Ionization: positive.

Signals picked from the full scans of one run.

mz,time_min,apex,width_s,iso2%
600.375,4.20,5.3e3,2,-
599.381,4.20,5.1e3,2,-
600.942,4.20,4.6e3,2,-
689.435,4.20,3.7e3,1,-
696.931,4.20,3.7e3,2,-
690.590,4.20,3.6e3,2,-
594.225,4.20,3.6e3,2,-
600.657,4.20,3.5e3,2,-
831.916,4.20,3.5e3,2,-
832.913,4.20,3.3e3,2,-
599.809,4.20,3.2e3,2,-
698.094,4.20,3.2e3,2,-
697.927,4.20,3.2e3,2,-
832.319,4.20,3.1e3,2,-
841.126,4.20,2.8e3,2,-
606.524,4.20,6.9e3,2,-
697.097,4.20,5.9e3,2,-
606.383,4.20,5.6e3,2,-
704.602,4.20,5.5e3,2,-
606.663,4.20,5.5e3,2,-
612.810,4.20,5.4e3,3,-
599.949,4.20,5.0e3,2,-
703.776,4.20,4.9e3,2,-
600.799,4.20,4.4e3,2,-
605.957,4.20,4.2e3,2,-
704.438,4.20,4.1e3,2,-
607.089,4.20,4.0e3,2,-
711.115,4.20,3.9e3,2,-
832.116,4.20,3.8e3,2,-
703.942,4.20,3.6e3,2,-
840.928,4.20,3.5e3,2,-
606.807,4.20,3.5e3,2,-
607.228,4.20,3.5e3,2,-
613.378,4.20,3.3e3,2,-
606.945,4.20,3.2e3,2,-
710.946,4.20,3.0e3,2,-
603.522,4.20,2.7e3,2,-
471.183,4.21,1.4e4,2,-
605.813,4.21,6.0e3,2,-
611.958,4.21,4.9e3,2,-
618.958,4.21,4.2e3,2,-
613.520,4.21,3.6e3,2,-
711.940,4.21,3.5e3,2,-
711.772,4.21,3.5e3,3,-
619.666,4.21,3.4e3,1,-
612.252,4.21,3.4e3,2,-
841.715,4.21,3.3e3,3,-
619.811,4.21,2.8e3,1,-
612.526,4.21,2.7e3,2,-
618.536,4.21,2.7e3,2,-
607.374,4.21,2.6e3,2,-
612.667,4.21,4.9e3,2,-
618.393,4.21,3.7e3,2,-
718.283,4.21,3.2e3,2,-
718.450,4.21,3.1e3,2,-
618.815,4.21,3.0e3,2,-
726.448,4.21,2.9e3,2,-
625.246,4.21,2.8e3,2,-
841.339,4.21,2.5e3,3,-
261.110,4.22,5.4e3,3,-
226.178,4.22,3.7e3,2,-
357.137,4.22,3.2e3,4,-
266.174,4.22,3.0e3,2,-
631.824,4.22,2.6e3,1,-
630.973,4.22,2.5e3,2,-
282.907,4.23,3.7e3,7,-
760.585,4.24,2.6e3,8,-
307.179,4.25,6.5e3,3,-
154.990,4.26,2.7e3,68,-
314.136,4.26,4.8e3,3,-
758.570,4.26,2.9e3,10,-
147.039,4.26,2.5e3,2,-
929.216,4.27,4.3e3,5,-
292.073,4.27,2.8e3,3,-
786.592,4.27,2.5e3,4,-
187.127,4.27,1.7e4,3,-
247.244,4.27,1.6e4,3,-
479.142,4.27,8.7e3,2,100
290.074,4.27,6.0e3,3,-
929.037,4.28,5.3e3,3,-
929.402,4.28,2.9e3,3,-
851.873,4.28,4.4e3,4,-
282.903,4.29,3.4e3,4,-
852.042,4.29,2.6e3,5,-
202.216,4.29,5.0e3,2,-
236.999,4.30,2.5e3,12,-
627.541,4.31,2.8e3,3,-
163.075,4.31,3.0e3,3,-
301.218,4.34,2.6e3,2,-
262.239,4.35,5.9e3,2,-
141.958,4.37,5.0e3,31,-
226.215,4.39,2.6e3,3,-
245.138,4.39,8.4e3,3,-
163.075,4.39,3.7e3,3,-
246.151,4.40,3.6e3,4,-
323.082,4.40,2.9e3,3,-
216.101,4.41,3.0e3,2,-
210.185,4.43,3.2e3,3,-
627.533,4.43,3.1e3,15,-
760.582,4.43,2.8e3,8,-
282.907,4.44,3.8e3,9,-
330.197,4.45,2.6e3,3,-
282.903,4.49,3.6e3,2,-
192.137,4.51,2.8e3,3,-
198.940,4.51,1.2e4,132,-
316.055,4.51,1.0e4,2,-
151.035,4.51,6.3e3,124,-
100.112,4.51,3.5e3,2,-
185.022,4.52,4.7e3,42,-
181.121,4.54,3.1e3,3,-
202.013,4.54,2.8e3,108,-
70.012,4.54,2.7e3,115,-
557.218,4.56,3.4e3,3,-
971.622,4.59,2.6e3,4,-
259.094,4.59,2.5e3,3,-
863.780,4.59,3.3e3,3,-
287.173,4.60,9.6e3,3,-
265.190,4.60,3.9e3,3,-
257.975,4.61,4.6e3,10,-
256.954,4.61,3.1e3,26,-
261.110,4.62,3.9e3,26,-
367.135,4.62,8.9e3,3,-
290.944,4.62,4.6e3,128,-
316.249,4.62,4.1e3,2,-
282.903,4.63,3.6e3,5,-
173.929,4.63,2.5e3,43,-
250.177,4.64,1.7e4,6,-
218.151,4.65,4.1e3,125,-
274.965,4.65,2.6e3,50,-
301.075,4.66,3.5e3,63,-
171.992,4.66,3.9e3,103,-
279.092,4.67,9.1e3,203,-
362.191,4.67,4.5e3,2,-
282.907,4.68,4.0e3,6,-
169.046,4.68,4.7e3,53,-
257.975,4.68,4.7e3,3,-
758.568,4.69,2.7e3,17,-
225.195,4.71,1.1e4,3,-
232.927,4.71,8.6e3,343,-
344.211,4.72,4.5e3,2,-
255.945,4.73,1.8e4,55,-
308.125,4.73,6.7e3,3,-
257.979,4.75,4.8e3,7,-
236.999,4.75,3.0e3,65,-
129.979,4.76,3.4e3,167,-
176.553,4.76,3.0e3,147,-
257.975,4.77,4.6e3,14,-
165.046,4.77,3.5e3,104,-
359.289,4.78,6.9e3,3,-
82.014,4.79,3.7e3,39,-
633.253,4.83,4.2e3,3,-
216.950,4.84,3.0e3,127,-
344.874,4.85,3.5e3,109,-
272.933,4.86,9.5e3,26,-
309.132,4.86,3.6e3,3,-
365.278,4.86,3.6e3,3,-
282.903,4.87,3.9e3,4,-
255.157,4.87,3.9e3,3,-
350.139,4.89,2.9e3,3,-
256.954,4.90,3.3e3,8,-
239.966,4.90,9.9e3,5,-
171.139,4.90,3.3e3,3,-
256.263,4.91,2.8e3,3,-
208.943,4.91,4.1e3,117,-
760.583,4.91,2.8e3,21,-
491.237,4.92,3.1e3,3,-
90.507,4.93,4.1e3,2,-
318.299,4.94,3.8e3,3,-
260.925,4.94,3.0e3,41,-
219.896,4.94,4.3e3,58,-
282.903,4.94,3.6e3,1,-
185.115,4.94,3.5e3,7,-
90.526,4.97,4.4e3,3,-
344.219,4.97,2.5e3,3,-
614.182,4.98,3.8e3,4,-
282.907,4.98,3.7e3,2,-
149.022,4.98,2.5e3,2,-
245.080,4.98,4.8e3,4,-
225.911,4.98,2.5e3,9,-
385.305,4.99,8.3e3,3,-
288.287,4.99,7.2e3,4,-
358.227,4.99,3.2e3,3,-
288.291,5.00,6.6e3,5,-
101.951,5.01,7.2e3,1,-
280.099,5.01,6.5e3,2,-
77.039,5.01,3.3e3,1,-
184.002,5.02,1.1e4,301,-
158.961,5.02,8.3e3,129,-
256.954,5.02,3.3e3,4,-
272.257,5.04,8.2e3,3,-
254.249,5.05,5.1e3,2,-
260.238,5.06,2.7e3,3,-
173.930,5.06,2.5e3,106,-
156.041,5.07,4.7e3,169,-
200.236,5.08,1.2e4,3,-
272.933,5.08,9.1e3,106,-
256.954,5.08,3.4e3,23,-
239.966,5.09,9.7e3,47,-
282.907,5.09,4.0e3,2,-
257.975,5.09,4.5e3,35,-
